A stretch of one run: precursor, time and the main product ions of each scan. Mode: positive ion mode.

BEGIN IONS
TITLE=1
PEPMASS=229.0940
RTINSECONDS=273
77.0415 24
80.0287 4
95.0526 26
105.0346 19
108.0233 17
123.0492 6
151.0445 100
152.0482 7
END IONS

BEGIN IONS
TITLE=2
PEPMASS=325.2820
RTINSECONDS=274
90.0197 4
192.8730 5
198.1283 5
209.8792 100
210.8787 13
227.8896 37
245.9036 11
END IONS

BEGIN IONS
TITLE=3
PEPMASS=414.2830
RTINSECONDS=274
81.0476 23
138.0701 100
139.0762 10
156.0735 6
END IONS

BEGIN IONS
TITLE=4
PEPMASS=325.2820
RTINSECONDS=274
80.0501 9
192.8785 6
209.8789 100
210.8844 8
214.0095 5
226.9286 5
227.8909 72
END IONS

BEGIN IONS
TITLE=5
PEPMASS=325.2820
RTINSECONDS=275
207.8763 7
209.8788 100
210.8822 17
216.0156 10
227.8884 31
228.8870 9
245.9000 6
END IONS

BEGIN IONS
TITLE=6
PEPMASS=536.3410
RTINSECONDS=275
69.0745 12
79.0582 11
81.0729 16
83.0899 14
93.0733 10
95.0897 28
107.0867 9
114.0950 41
121.1061 13
325.2801 100
END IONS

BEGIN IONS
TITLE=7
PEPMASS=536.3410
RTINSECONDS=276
83.0881 11
93.0735 14
95.0891 23
97.1031 13
109.1046 12
114.0948 55
121.1060 11
135.1201 16
325.2812 100
326.2859 13
END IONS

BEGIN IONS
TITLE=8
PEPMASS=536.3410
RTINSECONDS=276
83.0896 14
95.0897 22
97.1034 17
107.0892 13
109.1069 13
114.0938 54
121.1049 13
135.1212 22
325.2802 100
326.2801 14
END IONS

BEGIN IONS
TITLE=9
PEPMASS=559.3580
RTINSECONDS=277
107.1373 5
111.0948 4
137.1110 68
138.1160 8
155.1234 20
217.0787 20
235.0901 100
236.0896 13
END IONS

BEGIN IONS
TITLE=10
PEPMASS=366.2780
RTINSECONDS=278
81.0478 31
106.0911 5
138.0704 100
139.0745 14
156.0872 5
270.8581 5
287.8493 4
END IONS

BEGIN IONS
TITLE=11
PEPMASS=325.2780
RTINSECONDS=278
118.0660 5
207.8874 14
209.8782 100
210.8827 13
227.8895 56
228.8824 5
242.8965 5
245.9034 10
END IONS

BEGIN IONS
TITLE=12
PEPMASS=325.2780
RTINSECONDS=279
85.0764 4
207.8851 4
209.8782 100
227.8876 38
227.9025 15
245.8943 6
263.9185 5
END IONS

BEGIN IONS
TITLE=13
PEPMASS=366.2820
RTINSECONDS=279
81.0481 27
138.0701 100
139.0707 5
156.0820 11
287.8586 5
324.3183 4
END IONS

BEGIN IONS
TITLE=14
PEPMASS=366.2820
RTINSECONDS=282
81.0479 25
95.0655 8
138.0698 100
139.0741 11
156.0813 7
END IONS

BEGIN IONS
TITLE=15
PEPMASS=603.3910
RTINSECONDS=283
123.0972 4
163.1268 19
164.1337 4
181.1373 8
221.0736 7
243.0940 10
261.1062 100
261.1440 4
262.1086 11
END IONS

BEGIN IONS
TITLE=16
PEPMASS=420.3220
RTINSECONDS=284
93.0648 14
108.0876 12
124.0777 18
125.0804 9
136.0793 100
137.0811 12
152.0742 46
154.0892 10
325.3329 6
402.3188 13
END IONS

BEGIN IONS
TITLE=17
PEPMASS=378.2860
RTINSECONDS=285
81.0475 30
95.0625 15
108.9264 11
138.0709 100
139.0690 4
156.0814 7
163.1219 14
213.1458 6
318.8546 6
END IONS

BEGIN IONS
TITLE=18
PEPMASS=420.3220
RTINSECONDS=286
108.0854 17
122.0668 7
124.0792 16
134.0691 9
136.0798 100
147.0706 7
152.0749 29
298.1423 13
346.8381 7
402.3098 20
END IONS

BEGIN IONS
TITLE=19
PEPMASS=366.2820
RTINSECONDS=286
81.0492 20
138.0693 100
156.0818 11
366.2817 8
END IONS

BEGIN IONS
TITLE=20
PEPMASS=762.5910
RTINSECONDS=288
95.0846 8
124.0782 10
130.0913 16
142.0883 15
152.1099 16
198.1193 96
199.1213 14
216.1309 100
217.1335 13
744.5903 14
END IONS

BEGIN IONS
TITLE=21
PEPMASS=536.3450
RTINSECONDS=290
114.0947 90
142.0652 5
316.2732 7
325.2806 100
326.2826 7
327.2878 5
381.1728 13
436.1713 10
458.7788 6
470.1610 10
END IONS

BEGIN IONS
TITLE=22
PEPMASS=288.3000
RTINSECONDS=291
106.0946 11
149.0647 10
191.1126 9
202.0969 15
203.1179 21
217.1257 17
219.1450 18
233.1580 100
249.1937 71
250.1930 15
END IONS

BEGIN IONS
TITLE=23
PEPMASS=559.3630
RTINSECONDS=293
83.0895 4
111.0949 11
137.1114 81
138.1145 14
155.1207 61
156.1238 8
217.0794 39
235.0904 100
236.0879 11
325.2820 9
END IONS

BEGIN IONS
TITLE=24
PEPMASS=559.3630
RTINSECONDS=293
94.0656 4
111.0962 11
137.1113 57
155.1206 91
217.0787 26
235.0885 100
236.0912 5
END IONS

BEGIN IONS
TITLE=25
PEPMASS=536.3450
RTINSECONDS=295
70.0670 7
81.0725 8
93.0750 12
94.0737 5
95.0919 7
114.0942 100
115.0981 13
262.1536 6
325.2766 34
467.7656 9
END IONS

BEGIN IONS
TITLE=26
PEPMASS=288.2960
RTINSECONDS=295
91.0598 11
106.0889 23
147.0861 11
175.0820 24
203.1126 46
217.1280 17
219.1454 17
233.1595 57
249.1919 100
250.1870 11
END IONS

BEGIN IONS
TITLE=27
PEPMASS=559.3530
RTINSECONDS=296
111.0960 5
137.1098 73
149.0305 5
155.1215 100
156.1238 25
217.0815 28
235.0904 97
236.0919 11
263.1358 5
325.2710 4
END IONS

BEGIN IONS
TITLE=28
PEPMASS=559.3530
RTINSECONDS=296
111.0943 7
137.1124 73
138.1140 4
155.1232 91
217.0800 23
235.0895 100
326.2700 12
END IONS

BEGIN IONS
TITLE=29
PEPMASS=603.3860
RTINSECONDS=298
137.1118 11
141.1093 11
147.0939 11
163.1264 39
181.1401 65
221.0786 8
243.0973 11
261.1056 100
262.1093 16
567.3499 10
END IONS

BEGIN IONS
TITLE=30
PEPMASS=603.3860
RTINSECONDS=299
123.0993 8
163.1289 40
181.1389 78
212.2371 8
221.0751 15
243.0997 16
261.1070 100
262.1127 14
262.9847 11
279.1155 9
END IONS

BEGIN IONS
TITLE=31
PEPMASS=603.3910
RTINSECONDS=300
137.1071 5
163.1272 27
164.1254 6
181.1379 55
182.1399 5
243.0989 8
261.1057 100
262.1082 10
279.1180 5
325.2847 5
END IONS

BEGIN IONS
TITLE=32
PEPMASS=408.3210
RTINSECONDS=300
108.0851 25
124.0794 38
136.0799 100
137.0847 9
152.0754 76
153.0778 7
390.3094 30
391.3144 6
END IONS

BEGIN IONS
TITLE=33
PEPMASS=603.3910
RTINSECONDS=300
137.1088 10
163.1302 22
181.1383 62
199.1512 12
235.0851 7
243.0980 15
261.1043 100
262.1157 8
279.1171 8
585.3681 7
END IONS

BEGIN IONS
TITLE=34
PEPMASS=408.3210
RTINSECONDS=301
108.0843 9
123.0722 5
124.0795 37
136.0801 100
137.0843 9
152.0749 77
153.0784 6
154.0888 5
390.3071 47
391.3097 14
END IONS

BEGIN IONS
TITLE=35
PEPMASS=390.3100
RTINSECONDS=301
93.0628 5
97.0737 8
108.0846 21
118.0714 11
136.0803 100
137.0842 16
152.0717 17
154.0910 8
270.2407 7
END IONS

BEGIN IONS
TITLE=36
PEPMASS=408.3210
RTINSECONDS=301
108.0841 23
124.0792 37
136.0798 100
137.0847 10
152.0752 74
153.0793 4
390.3088 37
391.3153 9
END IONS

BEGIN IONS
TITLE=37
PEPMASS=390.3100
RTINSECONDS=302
93.0574 5
108.0849 16
136.0799 100
137.0821 16
154.0939 4
154.1066 7
289.8528 5
390.3099 17
END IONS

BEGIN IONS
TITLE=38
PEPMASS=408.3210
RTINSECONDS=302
108.0848 9
124.0798 37
134.0634 4
136.0796 100
137.0840 7
152.0752 68
153.0791 4
390.3073 45
391.3098 10
END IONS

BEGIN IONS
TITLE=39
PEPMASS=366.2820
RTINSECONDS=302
81.0489 32
138.0703 100
139.0768 12
140.1502 6
156.0833 8
END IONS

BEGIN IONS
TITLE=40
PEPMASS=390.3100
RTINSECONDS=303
93.0616 5
95.0600 4
108.0843 10
136.0803 100
137.0836 9
149.0296 5
390.3080 10
END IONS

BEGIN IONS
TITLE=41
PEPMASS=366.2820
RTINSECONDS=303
81.0471 46
81.0698 9
138.0720 100
139.0668 6
156.0790 10
END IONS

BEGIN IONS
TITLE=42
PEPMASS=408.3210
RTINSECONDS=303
108.0843 8
124.0791 39
136.0802 100
137.0844 9
152.0750 75
153.0789 7
390.3075 44
391.3082 8
END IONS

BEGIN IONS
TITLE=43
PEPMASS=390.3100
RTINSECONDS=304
108.0813 19
136.0795 100
137.0838 14
152.0710 11
154.0898 5
390.3095 15
END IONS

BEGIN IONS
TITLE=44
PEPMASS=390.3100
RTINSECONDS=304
108.0864 26
136.0800 100
136.1194 9
138.0746 7
152.0783 6
154.0888 4
390.3069 12
END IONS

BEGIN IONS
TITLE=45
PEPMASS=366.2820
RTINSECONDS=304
81.0478 32
93.0755 7
95.0635 13
96.0663 5
138.0713 100
139.0722 10
156.0813 11
227.8833 5
287.8578 7
END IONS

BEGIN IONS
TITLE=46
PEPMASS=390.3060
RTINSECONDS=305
79.0571 8
108.0867 17
109.0895 5
120.0865 8
136.0792 100
137.0831 5
137.0963 6
138.0693 5
390.3074 16
END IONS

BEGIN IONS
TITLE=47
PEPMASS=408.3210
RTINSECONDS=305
108.0851 27
124.0798 35
134.0646 7
136.0797 100
137.0844 11
152.0754 74
153.0743 5
390.3084 33
391.3147 4
END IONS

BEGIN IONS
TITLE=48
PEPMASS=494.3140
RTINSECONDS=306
79.0620 9
138.0243 9
232.2107 25
268.0798 8
287.2219 9
339.2941 10
343.2153 14
449.3077 18
476.2854 26
494.3104 100
END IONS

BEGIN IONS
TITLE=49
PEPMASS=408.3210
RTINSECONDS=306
108.0856 10
118.0639 4
124.0802 34
136.0803 100
137.0827 4
152.0753 76
153.0792 6
390.3063 50
391.3079 11
END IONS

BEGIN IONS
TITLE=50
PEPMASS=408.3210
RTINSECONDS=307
108.0846 9
124.0801 31
134.0640 5
136.0796 100
137.0850 6
152.0743 65
153.0731 16
154.0813 5
390.3058 45
391.3131 7
END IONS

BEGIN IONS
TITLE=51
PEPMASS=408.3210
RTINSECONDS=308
108.0832 31
124.0780 26
134.0595 6
136.0789 100
137.0845 6
152.0749 66
390.3101 27
391.3118 8
END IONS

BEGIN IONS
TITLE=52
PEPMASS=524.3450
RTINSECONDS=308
99.0732 5
114.0943 100
115.0995 11
313.2811 22
END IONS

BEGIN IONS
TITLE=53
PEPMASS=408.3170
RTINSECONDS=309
108.0847 24
124.0799 40
125.0819 5
134.0675 6
136.0793 100
137.0853 8
152.0739 51
153.0785 8
390.3162 27
391.3068 6
END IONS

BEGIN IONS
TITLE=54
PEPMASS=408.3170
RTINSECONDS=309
108.0845 28
124.0792 50
134.0652 5
136.0793 100
137.0849 15
152.0761 71
153.0779 6
154.0924 6
390.3040 16
391.3103 11
END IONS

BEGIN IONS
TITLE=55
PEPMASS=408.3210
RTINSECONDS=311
108.0840 21
124.0797 36
136.0793 100
137.0873 6
152.0758 57
153.0822 8
154.0775 6
388.1621 7
390.3065 38
391.3109 6
END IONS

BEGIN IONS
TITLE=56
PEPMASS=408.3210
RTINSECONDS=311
108.0830 23
124.0795 62
125.0820 7
134.0703 8
136.0799 100
152.0748 59
154.0853 9
330.1587 7
390.3120 35
391.3120 13
END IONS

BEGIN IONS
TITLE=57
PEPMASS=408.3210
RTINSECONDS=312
108.0866 29
124.0815 24
134.0669 5
136.0793 100
137.0838 5
152.0739 57
154.0905 8
157.0057 6
390.3057 28
391.3138 11
END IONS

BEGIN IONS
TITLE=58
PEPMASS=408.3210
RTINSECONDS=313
108.0835 31
124.0799 19
125.0818 6
134.0640 4
136.0794 100
137.0858 10
152.0755 70
390.3096 50
391.3086 8
END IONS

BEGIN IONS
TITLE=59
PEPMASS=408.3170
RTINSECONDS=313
83.0879 9
108.0866 31
122.0549 10
124.0787 52
134.0643 9
136.0808 100
137.0837 9
152.0764 76
240.2305 8
390.3101 34
END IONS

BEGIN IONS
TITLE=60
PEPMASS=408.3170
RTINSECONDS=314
95.0899 7
96.0496 14
108.0874 18
124.0791 96
136.0797 100
152.0766 100
154.0868 23
198.1255 10
390.3069 50
391.3113 28
END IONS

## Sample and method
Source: Burkholderia glumae
MS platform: Xevo G2 Q-Tof
Preparation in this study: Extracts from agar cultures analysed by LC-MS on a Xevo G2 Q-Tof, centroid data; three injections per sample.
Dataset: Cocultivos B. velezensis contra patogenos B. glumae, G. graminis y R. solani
